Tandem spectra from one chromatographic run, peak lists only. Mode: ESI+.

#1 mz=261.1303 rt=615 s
(173.0948, 9.2)  (202.1277, 9.3)  (259.1150, 7.3)  (261.1337, 100.0)

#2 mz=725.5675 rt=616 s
(237.0758, 25.3)  (244.1298, 12.5)  (246.1507, 16.9)  (248.1238, 11.1)  (266.1425, 8.3)  (290.1373, 8.2)  (294.1323, 100.0)  (295.1363, 10.5)  (309.1511, 10.1)  (312.1434, 26.9)  (316.1177, 8.8)  (318.1320, 6.4)  (336.1441, 15.8)  (469.3299, 10.7)

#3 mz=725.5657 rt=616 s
(202.1233, 5.4)  (220.1340, 13.2)  (248.1302, 17.0)  (250.1427, 13.5)  (266.1384, 6.9)  (276.1222, 15.3)  (290.1375, 6.1)  (294.1353, 100.0)  (295.1362, 12.1)  (308.1489, 12.5)  (312.1436, 20.7)  (313.1509, 5.2)  (336.1445, 8.0)  (723.4976, 8.5)

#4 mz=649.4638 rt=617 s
(213.0748, 8.1)  (214.0798, 3.5)  (229.0684, 2.8)  (294.1338, 2.9)  (378.3008, 3.5)  (425.2166, 2.9)  (477.3187, 3.6)  (535.3217, 6.4)  (536.3282, 3.6)  (537.3419, 20.2)  (538.3414, 6.2)  (589.4456, 5.2)  (647.4471, 23.2)  (649.4633, 100.0)

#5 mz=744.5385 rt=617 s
(213.0755, 4.6)  (251.0935, 4.8)  (253.1058, 4.3)  (308.1458, 6.0)  (309.1526, 6.2)  (310.1520, 4.1)  (323.2196, 4.2)  (383.2436, 3.5)  (573.4885, 7.6)  (600.5134, 6.5)  (630.4006, 4.6)  (632.4145, 8.8)  (742.5309, 11.4)  (744.5374, 100.0)

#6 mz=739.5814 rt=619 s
(234.1473, 11.6)  (244.1344, 6.9)  (262.1409, 9.0)  (280.1529, 10.0)  (288.1232, 13.8)  (290.1374, 19.5)  (306.1320, 12.4)  (308.1469, 100.0)  (309.1549, 14.2)  (310.1563, 7.9)  (474.3715, 6.6)  (599.4993, 26.8)  (600.5023, 13.6)  (736.6135, 6.8)

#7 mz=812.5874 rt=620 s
(209.0870, 18.2)  (254.1031, 17.7)  (296.1091, 20.4)  (314.1157, 17.7)  (334.1661, 28.5)  (338.2373, 17.8)  (352.1731, 18.8)  (366.2295, 42.5)  (380.2479, 19.5)  (426.2437, 64.3)  (538.3805, 36.5)  (580.4201, 29.5)  (752.5664, 100.0)  (753.5684, 29.5)

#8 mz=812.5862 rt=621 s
(288.1583, 34.2)  (334.1592, 30.7)  (356.1668, 28.3)  (366.2317, 53.2)  (426.2476, 97.8)  (468.2938, 77.9)  (525.3691, 32.9)  (538.3758, 54.5)  (539.3790, 46.6)  (580.4249, 29.6)  (622.4344, 63.6)  (640.4462, 38.4)  (752.5675, 100.0)  (753.5726, 74.4)

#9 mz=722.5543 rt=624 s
(216.1373, 19.0)  (244.1353, 31.7)  (250.1425, 9.8)  (251.0918, 40.7)  (262.1443, 35.1)  (280.1533, 15.8)  (288.1237, 13.3)  (290.1396, 29.2)  (306.1286, 13.1)  (308.1477, 100.0)  (309.1525, 22.7)  (340.2076, 11.9)  (467.3195, 9.8)  (512.3598, 15.8)

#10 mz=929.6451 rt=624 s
(304.1671, 9.4)  (365.1219, 10.7)  (407.1908, 10.3)  (848.6351, 12.6)  (849.6348, 10.3)  (869.6199, 30.0)  (870.6182, 17.0)  (871.6360, 9.1)  (913.4990, 24.7)  (913.5329, 19.7)  (914.5231, 16.9)  (926.6398, 12.7)  (926.7213, 9.2)  (929.6396, 100.0)

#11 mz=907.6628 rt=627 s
(313.2730, 100.0)  (387.2238, 27.4)  (415.2253, 49.3)  (416.2281, 28.1)  (433.2314, 37.3)  (521.3288, 27.8)  (551.5129, 44.8)  (552.5078, 22.9)  (553.2150, 44.7)  (633.4398, 18.6)  (735.5168, 19.8)  (847.6412, 47.2)  (848.6367, 24.6)  (903.5902, 20.7)

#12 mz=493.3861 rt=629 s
(269.1369, 26.7)  (381.2612, 100.0)  (382.2627, 16.7)  (493.3850, 70.8)

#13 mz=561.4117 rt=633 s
(193.0583, 9.6)  (212.1417, 10.5)  (225.0357, 11.7)  (257.1080, 7.7)  (297.0759, 8.5)  (306.1520, 10.0)  (319.1610, 8.3)  (337.1646, 33.3)  (338.1628, 18.0)  (445.2594, 9.0)  (449.2840, 86.1)  (450.2858, 18.2)  (549.1665, 8.4)  (561.4129, 100.0)

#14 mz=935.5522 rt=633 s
(434.1787, 22.1)  (503.2401, 31.5)  (581.2707, 22.6)  (591.2579, 96.4)  (592.2661, 20.3)  (655.2555, 24.0)  (735.3338, 27.5)  (857.5164, 20.9)  (917.5381, 68.4)  (918.5490, 29.3)  (931.5507, 75.7)  (931.6398, 23.3)  (932.5510, 100.0)  (933.5669, 56.4)

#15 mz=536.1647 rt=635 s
(225.0484, 10.2)  (239.0922, 15.4)  (281.0494, 24.3)  (282.0544, 17.4)  (282.2801, 13.9)  (299.0611, 100.0)  (300.0625, 20.5)  (301.0618, 12.8)  (326.9651, 23.1)  (344.9745, 24.8)  (345.9805, 9.8)  (346.9749, 8.4)  (359.0287, 14.3)  (415.0357, 33.5)

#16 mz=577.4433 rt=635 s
(183.1048, 10.0)  (207.1094, 9.8)  (207.1746, 24.2)  (210.1446, 10.4)  (253.1833, 10.5)  (271.1892, 20.1)  (405.2916, 13.3)  (447.4218, 10.3)  (465.3188, 31.1)  (517.4242, 12.3)  (518.4252, 9.9)  (575.4651, 18.2)  (575.4969, 14.1)  (577.4442, 100.0)

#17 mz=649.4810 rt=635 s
(190.1242, 15.6)  (192.1373, 17.2)  (194.0390, 7.3)  (194.1359, 7.4)  (209.1130, 6.5)  (262.1063, 17.0)  (264.1282, 14.1)  (282.1350, 7.8)  (646.4473, 7.4)  (646.4845, 11.5)  (647.3671, 11.5)  (647.4666, 19.5)  (647.5348, 15.3)  (649.4844, 100.0)

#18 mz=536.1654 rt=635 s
(221.0839, 9.0)  (225.0422, 8.9)  (281.0498, 41.1)  (282.0505, 8.8)  (282.2765, 9.6)  (299.0604, 100.0)  (300.0622, 17.5)  (326.9594, 9.6)  (328.9666, 8.1)  (344.9730, 17.0)  (359.0276, 17.4)  (360.0291, 9.3)  (415.0365, 25.2)  (416.0352, 10.5)

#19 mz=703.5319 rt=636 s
(177.0889, 99.9)  (193.1211, 30.9)  (194.1207, 10.7)  (265.1770, 91.6)  (337.2350, 100.0)  (338.2324, 10.7)  (425.3253, 19.6)  (438.2830, 10.1)  (497.3744, 15.1)  (548.3934, 8.2)  (550.4030, 11.8)  (594.4099, 20.3)  (595.4027, 7.1)  (703.5297, 7.6)

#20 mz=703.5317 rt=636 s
(177.0878, 58.1)  (178.0905, 9.6)  (193.1183, 25.6)  (249.1461, 8.3)  (265.1775, 100.0)  (266.1810, 20.6)  (337.2334, 88.9)  (338.2374, 25.2)  (353.2644, 7.1)  (425.3280, 18.0)  (492.3292, 8.0)  (497.3805, 10.5)  (550.4048, 8.1)  (594.3942, 25.8)

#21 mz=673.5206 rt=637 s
(177.0885, 70.4)  (178.0916, 6.8)  (193.1204, 45.8)  (194.1207, 9.1)  (265.1768, 49.2)  (266.1779, 5.1)  (337.2337, 100.0)  (338.2375, 9.1)  (353.2685, 9.9)  (425.3246, 11.0)  (426.3239, 5.2)  (497.3792, 18.6)

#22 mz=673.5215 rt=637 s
(177.0881, 100.0)  (178.0907, 13.6)  (193.1198, 52.7)  (249.1460, 7.5)  (265.1779, 64.0)  (266.1811, 9.3)  (337.2342, 100.0)  (338.2380, 16.7)  (353.2635, 8.7)  (425.3239, 13.1)  (426.3273, 4.3)  (497.3806, 29.6)  (498.3845, 11.6)  (670.4934, 4.5)

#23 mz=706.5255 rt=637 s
(177.0888, 26.2)  (265.1755, 40.4)  (337.2313, 35.0)  (338.2384, 13.2)  (438.2904, 16.7)  (497.3839, 12.1)  (498.3912, 10.6)  (548.4020, 11.2)  (550.4121, 14.0)  (577.4041, 9.6)  (594.4100, 30.3)  (595.4059, 18.6)  (604.4528, 15.6)  (706.5216, 100.0)

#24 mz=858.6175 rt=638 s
(237.1117, 10.4)  (275.0928, 8.9)  (291.0949, 17.0)  (293.1010, 21.5)  (309.0996, 26.1)  (311.1118, 100.0)  (312.1176, 22.0)  (349.1579, 8.4)  (365.1560, 12.6)  (368.1853, 11.5)  (503.2495, 29.5)  (801.5480, 14.6)  (856.5854, 20.6)  (858.6094, 98.1)

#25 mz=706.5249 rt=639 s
(177.0929, 6.7)  (193.1196, 6.3)  (306.1340, 5.2)  (408.2014, 6.3)  (438.2772, 11.7)  (439.2884, 4.5)  (446.2437, 5.7)  (482.2786, 8.2)  (492.3371, 6.2)  (576.3928, 6.2)  (594.4053, 23.1)  (595.4070, 19.4)  (633.4438, 6.1)  (706.5259, 100.0)

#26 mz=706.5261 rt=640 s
(201.1397, 4.8)  (344.1866, 7.5)  (419.2651, 4.8)  (437.3382, 5.4)  (482.2811, 5.6)  (548.3945, 7.4)  (550.4077, 9.3)  (551.4055, 5.8)  (576.3980, 9.0)  (594.3973, 22.1)  (595.3992, 7.5)  (604.4510, 9.5)  (704.5454, 8.1)  (706.5234, 100.0)

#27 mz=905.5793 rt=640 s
(433.2313, 11.7)  (451.2413, 12.6)  (567.2692, 24.8)  (625.2595, 12.8)  (626.2729, 11.6)  (627.2827, 31.1)  (628.2966, 10.9)  (662.3990, 12.2)  (847.6400, 38.4)  (901.5516, 21.9)  (901.7548, 13.7)  (902.6056, 20.6)  (903.5970, 27.0)  (905.5776, 100.0)

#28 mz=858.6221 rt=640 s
(265.1108, 11.2)  (291.0826, 11.1)  (293.1030, 32.8)  (293.1765, 18.0)  (294.1042, 12.4)  (309.0970, 35.3)  (311.1111, 100.0)  (312.1152, 19.2)  (367.1785, 14.4)  (423.2304, 11.6)  (503.2432, 12.9)  (676.6307, 10.6)  (680.6287, 14.1)  (856.5887, 16.0)

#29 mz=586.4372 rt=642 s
(362.1869, 6.3)  (418.2502, 39.4)  (419.2555, 8.7)  (474.3120, 100.0)  (475.3157, 33.5)  (530.3726, 27.1)  (531.3804, 14.6)

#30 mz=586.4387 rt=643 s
(306.1307, 5.7)  (362.1927, 7.4)  (418.2484, 28.9)  (419.2523, 9.0)  (474.3119, 100.0)  (475.3159, 42.4)  (530.3745, 27.6)  (531.3771, 15.3)

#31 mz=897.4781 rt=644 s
(179.1404, 8.0)  (415.1790, 13.0)  (471.2440, 7.9)  (563.2266, 100.0)  (564.2336, 33.0)  (619.2881, 64.8)  (620.2940, 26.5)  (621.3092, 7.8)  (675.3510, 32.3)  (676.3527, 30.0)  (711.2761, 8.8)  (767.3348, 10.6)  (768.3382, 7.3)  (824.4070, 9.5)

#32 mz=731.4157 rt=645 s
(205.1232, 7.3)  (279.1352, 20.7)  (307.2616, 6.1)  (363.2681, 6.6)  (391.2597, 100.0)  (409.2719, 12.5)  (493.3923, 6.3)  (521.3918, 33.8)  (539.4067, 11.2)  (569.3094, 9.7)  (570.3112, 5.3)  (623.4593, 8.3)  (651.5275, 20.9)  (731.4123, 67.7)

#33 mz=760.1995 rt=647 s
(184.0702, 19.2)  (223.0631, 39.2)  (225.0433, 19.2)  (281.0534, 37.6)  (285.0053, 24.3)  (299.0628, 66.3)  (355.0697, 100.0)  (356.0673, 23.6)  (357.0695, 42.8)  (359.0344, 32.5)  (371.1050, 23.8)  (429.0858, 27.0)  (757.5560, 29.2)  (757.6069, 19.0)

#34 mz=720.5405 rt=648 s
(280.1568, 5.6)  (392.2779, 6.8)  (411.2875, 4.2)  (436.2770, 4.1)  (452.3094, 13.4)  (496.2986, 7.5)  (548.3986, 8.7)  (564.4267, 19.8)  (565.4310, 14.8)  (608.4145, 42.6)  (609.4164, 16.5)  (610.4201, 11.1)  (660.5382, 5.0)  (720.5380, 100.0)

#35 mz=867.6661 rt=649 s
(274.1534, 7.3)  (288.1559, 6.9)  (290.1740, 7.2)  (298.1512, 8.4)  (316.1562, 13.9)  (334.1647, 10.3)  (360.1425, 17.7)  (362.1594, 100.0)  (363.1605, 24.8)  (380.1697, 65.9)  (381.1761, 13.0)  (436.2310, 27.4)  (437.2420, 10.3)  (864.5867, 15.6)

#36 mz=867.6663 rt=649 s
(272.1631, 5.3)  (288.1614, 8.1)  (290.1726, 7.7)  (316.1613, 11.2)  (334.1694, 7.0)  (344.1502, 7.6)  (360.1429, 10.1)  (362.1602, 100.0)  (363.1640, 17.9)  (378.1569, 8.1)  (380.1710, 48.9)  (381.1749, 14.3)  (436.2314, 15.1)  (863.5961, 5.0)

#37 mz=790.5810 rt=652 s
(219.1701, 11.5)  (305.1461, 9.6)  (348.1807, 6.4)  (376.1738, 10.9)  (507.3114, 7.4)  (547.3968, 6.1)  (548.3866, 7.8)  (618.4390, 9.2)  (678.4516, 7.6)  (679.4499, 6.6)  (731.5464, 8.1)  (786.5865, 7.2)  (788.5775, 7.6)  (790.5778, 100.0)

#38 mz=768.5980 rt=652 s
(221.0763, 24.0)  (238.0716, 31.7)  (249.0792, 26.7)  (265.0693, 30.1)  (267.0864, 35.1)  (284.1468, 23.4)  (350.1982, 37.4)  (351.1991, 36.4)  (368.2047, 26.8)  (424.2705, 62.5)  (480.3308, 100.0)  (481.3288, 30.5)  (500.4027, 18.1)  (554.4057, 39.0)

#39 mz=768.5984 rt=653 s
(210.0759, 25.4)  (228.0854, 19.3)  (249.0720, 14.5)  (265.0709, 18.0)  (267.0883, 26.7)  (285.0932, 14.1)  (350.1941, 58.9)  (368.2058, 34.6)  (396.2721, 16.4)  (424.2696, 44.6)  (442.2816, 18.6)  (480.3304, 100.0)  (481.3338, 43.8)  (554.4052, 21.0)

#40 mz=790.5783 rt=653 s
(203.1448, 5.6)  (219.1716, 36.6)  (305.2103, 4.3)  (348.1834, 7.4)  (376.1720, 7.3)  (569.4383, 5.1)  (570.4301, 4.9)  (575.5013, 4.8)  (618.4527, 4.7)  (678.4467, 8.8)  (786.5759, 5.2)  (787.5967, 8.6)  (788.5767, 6.9)  (790.5767, 100.0)

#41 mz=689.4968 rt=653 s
(223.0608, 3.5)  (231.2193, 2.6)  (239.0584, 6.6)  (241.0675, 2.9)  (253.1026, 2.9)  (260.0849, 2.6)  (278.2181, 3.3)  (399.2865, 2.5)  (465.2415, 5.4)  (577.3706, 18.9)  (577.4356, 2.8)  (578.3881, 3.4)  (579.3859, 4.9)  (689.4948, 100.0)

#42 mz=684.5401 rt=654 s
(168.0397, 6.0)  (193.0479, 9.9)  (195.0627, 13.3)  (197.0740, 6.1)  (207.2057, 6.9)  (221.0453, 24.3)  (223.0623, 5.2)  (239.0550, 100.0)  (240.0610, 24.7)  (241.0705, 15.7)  (257.0644, 6.4)  (295.1179, 21.6)  (297.2630, 5.1)  (359.0338, 5.8)

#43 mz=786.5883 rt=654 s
(246.1474, 3.5)  (281.1267, 3.1)  (348.1732, 3.8)  (349.2066, 3.3)  (376.1772, 3.7)  (424.2728, 3.8)  (480.3338, 3.2)  (506.3062, 5.5)  (575.5036, 3.2)  (672.4501, 3.7)  (674.4557, 6.2)  (678.4567, 3.4)  (784.5639, 24.3)  (786.5851, 100.0)

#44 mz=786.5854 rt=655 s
(244.1320, 1.9)  (247.1490, 2.2)  (279.0835, 2.7)  (336.1406, 2.3)  (348.1792, 2.2)  (351.2211, 3.0)  (376.1714, 3.5)  (562.3300, 2.3)  (618.4341, 2.8)  (672.4452, 2.1)  (674.4622, 6.4)  (675.4634, 2.2)  (784.5674, 16.5)  (786.5847, 100.0)

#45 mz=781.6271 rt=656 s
(218.1503, 8.9)  (244.1318, 42.9)  (246.1497, 31.2)  (274.1420, 22.2)  (290.1372, 60.7)  (291.1388, 15.1)  (292.1523, 20.6)  (316.1151, 28.8)  (318.1320, 35.4)  (334.1268, 22.4)  (336.1429, 100.0)  (337.1450, 17.2)  (778.5394, 9.1)  (779.6616, 8.9)

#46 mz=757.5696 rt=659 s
(219.1708, 1.4)  (260.2096, 1.5)  (392.2628, 1.4)  (408.0478, 1.4)  (431.2490, 2.4)  (457.2293, 1.5)  (515.3781, 2.8)  (577.4011, 1.4)  (627.4371, 1.7)  (645.4505, 8.0)  (646.4459, 2.8)  (691.4984, 1.4)  (753.7678, 1.4)  (757.5675, 100.0)

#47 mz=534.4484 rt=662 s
(191.1780, 5.6)  (219.1440, 6.4)  (257.2086, 6.1)  (281.2939, 6.0)  (282.2751, 6.4)  (457.3959, 8.0)  (471.3917, 9.0)  (472.3995, 9.7)  (473.3913, 6.2)  (497.3800, 5.5)  (503.4151, 15.0)  (504.4402, 10.8)  (532.4431, 5.7)  (534.4509, 100.0)

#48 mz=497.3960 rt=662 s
(326.0881, 8.9)  (338.2804, 8.9)  (375.1695, 8.4)  (381.4265, 11.5)  (395.4496, 15.8)  (420.4057, 14.1)  (427.2885, 11.0)  (434.3996, 7.9)  (435.5070, 11.7)  (453.2422, 9.1)  (465.3748, 59.0)  (466.3772, 10.0)  (495.4545, 17.6)  (497.3936, 100.0)

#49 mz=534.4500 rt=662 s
(280.2790, 10.4)  (282.2805, 10.4)  (283.2743, 7.9)  (365.1438, 7.6)  (434.4192, 8.4)  (453.3954, 17.4)  (471.3977, 21.4)  (472.3888, 8.4)  (473.4261, 7.3)  (503.4243, 26.1)  (504.4154, 17.8)  (514.4968, 8.0)  (532.4693, 8.8)  (534.4487, 100.0)

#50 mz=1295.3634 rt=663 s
(239.0945, 16.0)  (281.0536, 16.0)  (299.0612, 36.4)  (355.0693, 100.0)  (356.0717, 55.1)  (359.0307, 22.3)  (360.0255, 14.7)  (371.0999, 92.1)  (372.1017, 36.9)  (373.1007, 24.1)  (429.0864, 82.8)  (430.0847, 26.0)  (445.1158, 49.4)  (503.1032, 23.1)

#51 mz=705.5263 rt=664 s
(225.2295, 7.2)  (251.2352, 7.3)  (280.1948, 7.6)  (281.0427, 8.1)  (325.2015, 13.1)  (357.0800, 14.0)  (396.4130, 9.1)  (585.4690, 8.2)  (593.4163, 7.3)  (644.4899, 9.6)  (645.5121, 27.2)  (702.6788, 9.3)  (703.5120, 28.6)  (705.5204, 100.0)

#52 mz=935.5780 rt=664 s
(607.2626, 22.6)  (639.2772, 100.0)  (640.2855, 43.4)  (656.2798, 32.7)  (657.2892, 61.8)  (697.2643, 56.8)  (698.2662, 18.0)  (876.7144, 15.4)  (915.5184, 16.9)  (931.5131, 16.1)  (931.6382, 15.0)  (933.5572, 37.9)  (933.6652, 15.3)  (935.5844, 44.8)

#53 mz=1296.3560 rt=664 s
(239.0920, 12.8)  (299.0624, 13.9)  (355.0677, 100.0)  (356.0669, 25.3)  (357.0652, 16.0)  (359.0268, 13.2)  (371.1002, 76.1)  (372.1035, 34.0)  (373.1057, 19.1)  (429.0880, 56.3)  (430.0893, 20.9)  (431.0865, 18.3)  (445.1198, 27.6)  (446.1254, 14.1)

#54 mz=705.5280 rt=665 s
(280.1917, 9.8)  (296.1975, 7.3)  (299.0614, 8.5)  (325.2047, 13.5)  (326.2047, 9.3)  (405.3275, 10.9)  (551.3139, 9.4)  (645.5103, 12.1)  (647.4710, 6.4)  (702.4274, 6.4)  (702.5488, 7.4)  (703.5105, 14.2)  (703.5946, 8.9)  (705.5237, 100.0)

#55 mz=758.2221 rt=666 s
(225.0423, 37.9)  (239.0936, 70.6)  (281.0500, 33.8)  (299.0601, 100.0)  (300.0669, 39.6)  (341.0197, 30.9)  (342.0102, 33.2)  (355.0712, 30.6)  (359.0255, 84.5)  (415.0341, 60.5)  (417.0282, 29.2)  (429.1014, 45.2)  (430.0873, 36.8)  (755.5607, 19.8)

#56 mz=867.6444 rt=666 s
(362.1609, 10.6)  (373.2068, 7.3)  (430.2891, 9.6)  (431.3059, 9.4)  (486.3555, 29.5)  (487.3609, 18.4)  (519.3637, 45.2)  (520.3423, 8.8)  (520.3770, 8.4)  (564.4557, 7.4)  (575.4236, 12.3)  (864.5995, 8.4)  (865.5831, 8.1)  (867.6474, 100.0)

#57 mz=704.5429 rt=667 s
(245.1165, 22.0)  (286.1430, 41.4)  (287.1474, 21.6)  (304.1534, 59.8)  (305.1601, 17.4)  (322.1627, 100.0)  (323.1671, 18.9)  (350.1583, 47.6)  (434.2912, 69.2)  (435.2943, 27.3)  (462.2850, 23.4)  (546.4100, 19.7)  (592.4223, 18.7)  (704.5409, 43.1)

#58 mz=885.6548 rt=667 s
(339.1135, 7.4)  (391.2758, 5.4)  (447.3177, 5.1)  (460.2868, 5.1)  (533.2574, 12.4)  (534.2535, 7.4)  (592.2709, 8.5)  (593.2783, 27.6)  (773.5351, 9.7)  (869.5542, 12.3)  (881.6135, 6.8)  (882.6552, 8.1)  (883.5174, 11.2)  (885.6547, 100.0)

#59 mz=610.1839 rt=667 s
(221.0835, 14.0)  (239.0943, 43.2)  (267.0002, 27.4)  (281.0512, 20.9)  (285.0076, 55.5)  (286.0115, 17.0)  (299.0613, 43.3)  (300.0587, 14.7)  (355.0695, 100.0)  (356.0731, 40.0)  (357.0660, 23.7)  (400.9851, 15.6)  (415.0388, 18.1)  (418.9962, 17.2)

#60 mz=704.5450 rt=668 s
(245.1170, 16.5)  (276.1587, 17.7)  (281.1382, 16.8)  (286.1441, 73.0)  (304.1549, 71.5)  (322.1658, 100.0)  (323.1669, 21.2)  (350.1599, 58.4)  (434.2918, 77.7)  (435.2914, 23.5)  (462.2878, 45.2)  (546.4029, 17.0)  (645.5046, 21.6)  (704.5454, 53.4)

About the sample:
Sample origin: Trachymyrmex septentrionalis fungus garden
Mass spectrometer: maXis
Study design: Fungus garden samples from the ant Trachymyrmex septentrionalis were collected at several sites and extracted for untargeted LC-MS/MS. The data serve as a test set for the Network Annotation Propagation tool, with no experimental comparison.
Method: C18 reversed phase, ESI, maXis Q-TOF
Extract: dichloromethane/methanol
Material: fungus garden
Project: NSF T septentrionalis Fungus Gardens Extracts 01
Repository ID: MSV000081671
